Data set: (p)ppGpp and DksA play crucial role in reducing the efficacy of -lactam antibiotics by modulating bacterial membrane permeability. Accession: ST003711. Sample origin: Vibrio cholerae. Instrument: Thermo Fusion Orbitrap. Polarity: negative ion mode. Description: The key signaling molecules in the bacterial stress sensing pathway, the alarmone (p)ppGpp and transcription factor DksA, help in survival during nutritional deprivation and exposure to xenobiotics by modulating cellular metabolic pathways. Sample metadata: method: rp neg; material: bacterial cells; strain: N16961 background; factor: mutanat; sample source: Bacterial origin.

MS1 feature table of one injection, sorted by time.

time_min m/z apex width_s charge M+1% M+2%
8.23 269.0056 9.3e3 89 - - -
8.23 346.9973 8.1e3 50 - - -
8.23 476.8745 5.5e3 64 - - -
8.23 155.0713 5.2e3 37 - - -
8.26 305.0231 3.6e4 75 - - -
8.26 259.9339 3.2e4 213 - - -
8.26 90.9929 1.8e4 28 - - -
8.26 334.9976 1.4e4 76 - - -
8.26 302.9912 1.1e4 50 - - -
8.26 304.9141 9.0e3 121 - - -
8.26 213.0156 9.0e3 35 - - -
8.26 198.9227 7.6e3 87 - - -
8.26 432.8656 5.9e3 50 - - -
8.26 427.0048 5.8e3 12 - - -
8.26 235.0200 5.6e3 18 - - -
8.29 207.0050 1.6e4 75 - - -
8.29 155.0097 8.8e3 101 - - -
8.29 412.8991 8.0e3 89 - - -
8.29 468.8969 7.8e3 115 - - -
8.29 118.9924 5.3e3 82 - - -
8.32 205.0094 1.4e4 64 - - -
8.32 462.8788 1.1e4 99 - - -
8.32 257.0055 8.6e3 60 - - -
8.32 193.0093 6.8e3 55 - - -
8.32 492.8990 6.1e3 14 - - -
8.35 319.0025 2.6e4 69 - - -
8.35 287.0325 1.3e4 62 - - -
8.35 168.0302 1.1e4 12 - - -
8.35 498.9161 8.1e3 25 - - -
8.35 317.8925 8.0e3 73 - - -
8.38 224.9957 3.4e4 48 - - -
8.38 309.9969 3.1e4 21 - - -
8.38 293.0068 2.7e4 27 - - -
8.38 208.9843 2.3e4 23 - - -
8.38 349.0132 1.3e4 69 - - -
8.38 261.0167 1.1e4 14 - - -
8.38 282.9779 1.0e4 14 - - -
8.38 422.9912 9.1e3 18 - - -
8.38 237.0357 8.8e3 35 - - -
8.38 393.9757 7.4e3 25 - - -
8.38 364.9880 6.8e3 39 - - -
8.38 321.9969 6.4e3 37 - - -
8.41 206.9886 3.3e4 16 - - -
8.41 268.9852 3.0e4 34 - - -
8.41 204.9894 2.4e4 34 - - -
8.41 301.0121 1.4e4 73 - - -
8.41 243.1239 9.5e3 7 - - -
8.41 576.8639 6.7e3 82 - - -
8.41 530.8665 6.5e3 131 - - -
8.41 103.9763 6.0e3 32 - - -
8.44 171.1026 3.6e4 9 - - -
8.44 350.9285 1.7e4 172 - - -
8.44 272.9805 1.3e4 35 - - -
8.44 521.8550 8.4e3 41 - - -
8.44 283.0212 6.9e3 43 - - -
8.47 164.9272 2.9e4 270 - - -
8.47 190.9937 2.2e4 39 - - -
8.47 175.9594 1.3e4 252 - - -
8.47 350.2551 1.0e4 9 - - -
8.47 354.0030 9.2e3 41 - - -
8.47 340.8996 8.5e3 128 - - -
8.47 357.9946 8.3e3 34 - - -
8.47 325.9883 8.1e3 32 - - -
8.47 154.9924 7.9e3 20 - - -
8.49 394.8910 2.4e4 250 - - -
8.49 333.0183 2.1e4 66 - - -
8.49 537.9006 2.0e4 108 - - -
8.49 255.0263 1.9e4 82 - - -
8.49 90.9953 1.2e4 14 - - -
8.49 92.0076 9.9e3 432 - - -
8.49 343.8938 8.8e3 204 - - -
8.49 219.0051 8.6e3 46 - - -
8.49 331.0225 8.1e3 55 - - -
8.49 361.0131 7.3e3 37 - - -
8.49 367.9067 6.9e3 55 - - -
8.49 427.0412 6.5e3 21 - - -
8.52 395.9088 2.8e4 156 - - -
8.52 327.9213 2.3e4 169 - - -
8.52 274.9962 2.2e4 39 - - -
8.52 227.0113 1.7e4 60 - - -
8.52 175.9686 1.7e4 259 - - -
8.52 186.9988 1.3e4 64 - - -
8.52 277.0083 9.1e3 28 - - -
8.52 309.0144 8.5e3 27 - - -
8.52 214.9534 7.2e3 97 - - -
8.52 554.8909 6.5e3 117 - - -
8.55 307.0025 2.1e4 44 - - -
8.55 166.9243 1.1e4 200 - - -
8.55 216.9894 6.7e3 18 - - -
8.55 239.0113 6.2e3 39 - - -
8.58 242.9862 3.1e4 30 - - -
8.58 306.9824 3.0e4 28 - - -
8.58 286.9762 2.3e4 20 - - -
8.58 447.1299 2.2e4 7 - - -
8.58 174.9987 1.9e4 23 - - -
8.58 170.9874 1.5e4 55 - - -
8.58 371.9935 9.9e3 25 - - -
8.58 284.9805 9.8e3 67 - - -
8.58 364.8780 7.6e3 48 - - -
8.58 453.8676 7.3e3 12 - - -
8.61 300.9916 3.4e4 28 - - -
8.61 321.0185 1.8e4 30 - - -
8.61 233.0044 1.6e4 23 - - -
8.61 300.9024 1.5e4 128 - - -
8.61 253.0106 1.4e4 59 - - -
8.61 386.0093 8.4e3 12 - - -
8.64 236.9957 2.1e4 60 - - -
8.64 325.0132 1.9e4 25 - - -
8.64 463.8962 1.6e4 158 - - -
8.64 265.0108 1.4e4 59 - - -
8.64 281.0057 8.7e3 44 - - -
8.64 227.9668 7.1e3 18 - - -
8.67 514.8934 2.6e4 137 - - -
8.67 326.9035 2.2e4 273 - - -
8.67 271.0012 2.2e4 85 - - -
8.67 269.0020 2.2e4 62 - - -
8.67 257.0019 2.0e4 46 - - -
8.67 278.9913 1.8e4 12 - - -
8.67 152.0352 1.7e4 12 - - -
8.67 312.9918 1.3e4 27 - - -
8.67 195.0050 1.2e4 32 - - -
8.67 327.9922 1.0e4 36 - - -
8.67 299.0326 1.0e4 25 - - -
8.67 261.0166 9.5e3 11 - - -
8.70 371.0150 2.6e4 60 - - -
8.70 582.8809 1.8e4 76 - - -
8.70 263.0121 1.7e4 46 - - -
8.70 159.9792 1.5e4 259 - - -
8.70 301.0482 9.8e3 48 - - -
8.70 437.0068 8.3e3 32 - - -
8.70 387.1148 7.6e3 28 - - -
8.73 260.9967 3.1e4 30 - - -
8.73 294.9987 2.8e4 18 - - -
8.73 463.0215 1.8e4 89 - - -
8.73 319.0387 1.6e4 60 - - -
8.73 360.9932 1.0e4 30 - - -
8.73 257.9191 9.7e3 78 - - -
8.73 393.8940 9.4e3 76 - - -
8.76 289.0080 3.3e4 55 - - -
8.76 339.0088 3.2e4 48 - - -
8.76 311.0134 3.1e4 16 - - -
8.76 303.0074 3.0e4 60 - - -
8.76 383.0151 3.0e4 57 - - -
8.76 327.0052 2.1e4 37 - - -
8.76 202.9937 1.9e4 50 - - -
8.76 351.0450 1.7e4 44 - - -
8.76 160.9760 1.5e4 266 - - -
8.76 527.8719 1.1e4 94 - - -
8.76 335.0338 9.8e3 43 - - -
8.76 315.0276 9.7e3 55 - - -
8.76 234.9836 9.4e3 23 - - -
8.76 162.9987 9.0e3 133 - - -
8.76 395.0350 8.9e3 50 - - -
8.76 432.8658 8.8e3 11 - - -
8.79 327.9875 3.5e4 12 - - -
8.79 292.9870 2.9e4 32 - - -
8.79 240.9288 2.0e4 108 - - -
8.79 218.9887 1.9e4 28 - - -
8.79 300.9685 1.7e4 11 - - -
8.79 379.9312 1.4e4 105 - - -
8.79 298.9965 1.3e4 64 - - -
8.79 342.0025 1.2e4 25 - - -
8.79 313.0121 1.1e4 43 - - -
8.79 375.9852 1.1e4 27 - - -
8.79 572.8521 1.0e4 51 - - -
8.79 393.0193 1.0e4 28 - - -
8.79 650.8686 9.0e3 94 - - -
8.79 403.9996 8.1e3 20 - - -
8.79 454.9978 6.7e3 21 - - -
8.82 446.9061 3.4e4 137 - - -
8.82 288.9918 3.3e4 64 - - -
8.82 267.0063 2.0e4 64 - - -
8.82 543.2133 1.4e4 64 - - -
8.82 200.9980 1.1e4 62 - - -
8.82 313.8807 1.0e4 73 - - -
8.82 599.8713 9.6e3 94 - - -
8.82 477.0380 8.8e3 27 - - -
8.82 90.9954 8.7e3 7 - - -
8.85 354.9837 3.7e4 39 - - -
8.85 324.9930 2.6e4 50 - - -
8.85 313.1196 2.5e4 16 - - -
8.85 255.9220 1.9e4 133 - - -
8.85 353.0246 1.7e4 55 - - -
8.85 92.9278 1.4e4 91 - - -
8.85 224.9793 1.4e4 12 - - -
8.85 297.0169 1.2e4 52 - - -
8.85 325.0291 9.8e3 16 - - -
8.85 369.0193 9.6e3 41 - - -
8.85 396.9943 9.5e3 44 - - -
8.85 159.0073 9.0e3 57 - - -
8.85 260.9165 7.9e3 85 - - -
8.88 374.9067 3.3e4 117 - - -
8.88 369.0356 2.8e4 50 - - -
8.88 442.8941 2.5e4 92 - - -
8.88 252.9907 2.5e4 53 - - -
8.88 215.9218 2.5e4 107 - - -
8.88 174.0019 2.3e4 108 - - -
8.88 223.0969 2.1e4 11 - - -
8.88 368.8898 1.9e4 110 - - -
8.88 243.9563 1.7e4 133 - - -
8.88 243.0062 1.7e4 66 - - -
8.88 365.0246 1.5e4 53 - - -
8.88 311.9437 1.5e4 96 - - -
8.88 285.0168 1.4e4 62 - - -
8.88 170.8708 1.2e4 83 - - -
8.88 384.8623 1.2e4 92 - - -
8.88 352.9122 1.1e4 80 - - -
8.88 298.8875 9.5e3 71 - - -
8.88 425.0254 7.6e3 20 - - -
8.91 268.9858 3.7e4 25 - - -
8.91 469.9131 2.6e4 117 - - -
8.91 94.9948 1.8e4 62 - - -
8.91 269.0219 1.4e4 30 - - -
8.91 235.0001 1.3e4 64 - - -
8.91 229.0094 1.3e4 32 - - -
8.91 289.0280 1.1e4 28 - - -
8.91 271.0176 1.1e4 52 - - -
8.91 216.9372 1.1e4 62 - - -
8.91 113.9260 8.2e3 89 - - -
8.94 322.9774 2.7e4 30 - - -
8.94 250.9950 2.5e4 57 - - -
8.94 415.0213 2.4e4 52 - - -
8.94 254.9863 2.0e4 34 - - -
8.94 317.0230 1.9e4 53 - - -
8.94 347.0136 1.8e4 64 - - -
8.94 232.9148 1.5e4 154 - - -
8.94 397.0307 1.3e4 48 - - -
8.94 436.8772 1.3e4 92 - - -
8.94 413.0256 1.1e4 60 - - -
8.94 383.0514 1.1e4 32 - - -
8.94 402.9849 1.1e4 59 - - -
8.97 323.9095 2.9e4 130 - - -
8.97 315.0075 2.5e4 68 - - -
8.97 343.0194 2.4e4 41 - - -
8.97 401.0418 2.0e4 41 - - -
8.97 255.0062 2.0e4 44 - - -
8.97 270.9812 1.8e4 39 - - -
8.97 308.9164 1.8e4 82 - - -
8.97 220.9844 1.6e4 48 - - -
8.97 429.0367 1.5e4 43 - - -
8.97 387.0097 1.5e4 48 - - -
8.97 578.8690 1.2e4 55 - - -
8.97 329.0232 1.1e4 41 - - -
8.97 424.0114 1.1e4 25 - - -
9.00 294.9536 3.3e4 137 - - -
9.00 283.0014 3.2e4 52 - - -
9.00 274.9924 3.0e4 30 - - -
9.00 335.0137 3.0e4 66 - - -
9.00 367.0198 2.9e4 55 - - -
9.00 166.0509 2.7e4 7 - - -
9.00 447.0273 2.4e4 52 - - -
9.00 504.8646 1.2e4 69 - - -
9.00 364.8780 1.1e4 18 - - -
9.00 537.0004 9.7e3 18 - - -
9.00 284.9248 8.8e3 59 - - -
9.00 277.0115 8.7e3 32 - - -
9.03 451.0387 3.6e4 46 - - -
9.03 389.0055 3.3e4 52 - - -
9.03 344.9962 3.0e4 29 - - -
9.03 365.0041 3.0e4 55 - - -
9.03 307.0185 2.6e4 27 - - -
9.03 286.9923 2.6e4 46 - - -
9.03 433.0481 2.2e4 41 - - -
9.03 588.8979 1.9e4 64 - - -
9.03 391.8969 1.9e4 124 - - -
9.03 427.0213 1.7e4 48 - - -
9.03 459.8844 1.5e4 124 - - -
9.03 301.0076 1.4e4 43 - - -
9.03 409.0305 1.1e4 18 - - -
9.03 331.0183 1.1e4 16 - - -
9.06 332.9981 3.6e4 68 - - -
9.06 272.9968 3.2e4 50 - - -
9.06 421.0112 2.4e4 68 - - -
9.06 146.9613 1.8e4 27 - - -
9.06 359.9930 1.7e4 12 - - -
9.06 349.0293 1.5e4 46 - - -
9.06 527.0346 1.3e4 45 - - -
9.06 327.0077 1.3e4 12 - - -
9.06 605.8883 1.0e4 85 - - -
9.06 114.9897 1.0e4 101 - - -
9.09 433.0118 3.6e4 48 - - -
9.09 312.9906 2.4e4 23 - - -
9.09 481.0118 2.3e4 94 - - -
9.09 398.9901 2.0e4 52 - - -
9.09 318.9987 1.8e4 43 - - -
9.09 316.9868 1.8e4 59 - - -
9.09 385.0308 1.5e4 46 - - -
9.09 392.0051 1.5e4 36 - - -
9.09 360.9912 1.4e4 11 - - -
9.09 461.0428 1.2e4 18 - - -
9.09 416.9806 1.1e4 12 - - -
9.09 551.0161 1.0e4 25 - - -
9.09 491.0334 9.9e3 7 - - -
9.12 520.9104 3.1e4 75 - - -
9.12 287.0125 3.0e4 43 - - -
9.12 319.0187 2.4e4 30 - - -
9.12 162.9823 2.4e4 14 - - -
9.12 445.0112 2.2e4 69 - - -
9.12 403.0212 2.0e4 61 - - -
9.12 292.9826 1.9e4 32 - - -
9.12 342.9837 1.9e4 34 - - -
9.12 214.9938 1.9e4 7 - - -
9.12 299.0124 1.7e4 45 - - -
9.12 321.0142 1.7e4 36 - - -
9.12 293.0026 1.5e4 41 - - -
9.12 296.8904 1.4e4 78 - - -
9.12 381.0355 1.3e4 36 - - -
9.12 228.9029 1.0e4 64 - - -
9.15 382.9948 3.7e4 57 - - -
9.15 302.9874 3.6e4 53 - - -
9.15 362.9410 3.3e4 112 - - -
9.15 258.9812 2.9e4 32 - - -
9.15 295.0017 1.8e4 30 - - -
9.15 366.9837 1.7e4 61 - - -
9.15 313.0086 1.7e4 21 - - -
9.15 330.9825 1.4e4 34 - - -
9.15 430.9285 1.2e4 80 - - -
9.15 396.8912 1.1e4 66 - - -
9.15 148.9496 1.0e4 207 - - -
9.18 406.9957 3.2e4 64 - - -
9.18 339.0048 2.6e4 45 - - -
9.18 510.8816 1.8e4 80 - - -
9.18 415.0575 1.4e4 27 - - -
9.18 360.9744 1.1e4 11 - - -
9.21 465.0179 3.5e4 55 - - -
9.21 157.0117 2.7e4 164 - - -
9.21 404.9805 2.4e4 41 - - -
9.21 328.9039 1.3e4 78 - - -
9.21 559.0411 1.0e4 18 - - -
9.24 296.9778 3.0e4 14 - - -
9.24 463.0018 2.6e4 71 - - -
9.24 399.0260 2.2e4 50 - - -
9.24 425.0228 2.0e4 32 - - -
9.24 345.0147 1.9e4 32 - - -
9.24 170.9442 1.5e4 101 - - -
9.24 413.0417 1.4e4 34 - - -
9.24 101.9336 1.2e4 87 - - -
9.27 436.9867 3.0e4 41 - - -
9.27 290.9874 2.7e4 59 - - -
9.27 310.9932 2.2e4 29 - - -
9.27 359.0130 1.8e4 37 - - -
9.27 372.9743 1.7e4 30 - - -
9.27 456.0177 1.1e4 9 - - -
9.30 468.9928 3.4e4 53 - - -
9.30 397.0103 3.2e4 52 - - -
9.30 356.9956 2.9e4 39 - - -
9.30 357.0153 2.7e4 32 - - -
9.30 366.9995 2.6e4 41 - - -
9.30 483.0448 2.5e4 43 - - -
9.30 515.0510 2.0e4 41 - - -
9.30 379.0197 1.9e4 43 - - -
9.30 391.0200 1.4e4 32 - - -
9.30 280.9860 1.3e4 11 - - -
9.30 416.9811 1.2e4 11 - - -
9.30 454.9776 1.2e4 20 - - -
9.30 334.9774 1.1e4 52 - - -
9.32 417.0168 3.5e4 55 - - -
9.32 533.0049 3.4e4 61 - - -
9.32 394.9945 3.1e4 43 - - -
9.32 497.0241 2.7e4 62 - - -
9.32 561.0364 2.7e4 50 - - -
9.32 481.0291 2.6e4 52 - - -
9.32 363.0055 2.5e4 30 - - -
9.32 431.0324 2.1e4 50 - - -
9.32 312.9921 1.9e4 23 - - -
9.32 595.0216 1.9e4 75 - - -
9.32 448.9864 1.8e4 75 - - -
9.32 543.0458 1.6e4 32 - - -
9.32 465.0542 1.5e4 29 - - -
9.32 339.0247 1.5e4 30 - - -
9.32 601.0131 1.1e4 21 - - -
9.35 449.0230 3.6e4 53 - - -
9.35 317.0029 3.6e4 45 - - -
9.35 547.0208 3.3e4 57 - - -
9.35 471.0079 3.2e4 53 - - -
9.35 393.0163 2.5e4 39 - - -
9.35 443.0131 2.5e4 46 - - -
9.35 429.0166 2.4e4 50 - - -
9.35 529.0301 2.3e4 55 - - -
9.35 453.0176 2.1e4 61 - - -
9.35 369.0151 2.0e4 29 - - -
9.35 349.0088 1.9e4 37 - - -
9.35 479.0336 1.7e4 41 - - -
9.35 435.0272 1.6e4 50 - - -
9.35 411.0260 1.5e4 43 - - -
9.35 389.0240 1.4e4 36 - - -
9.35 308.9780 1.4e4 7 - - -
9.35 511.0398 1.4e4 30 - - -
9.35 484.9884 1.2e4 55 - - -
9.35 423.0257 1.1e4 12 - - -
9.38 515.0145 3.4e4 61 - - -
9.38 475.0195 2.7e4 45 - - -
9.38 377.0039 2.7e4 46 - - -
9.38 392.9807 2.5e4 27 - - -
9.38 424.9862 2.4e4 53 - - -
9.38 577.0310 1.5e4 71 - - -
9.38 497.0606 1.3e4 20 - - -
9.38 286.9763 1.3e4 11 - - -
9.41 362.9878 2.8e4 46 - - -
9.41 321.2106 2.1e4 18 - - -
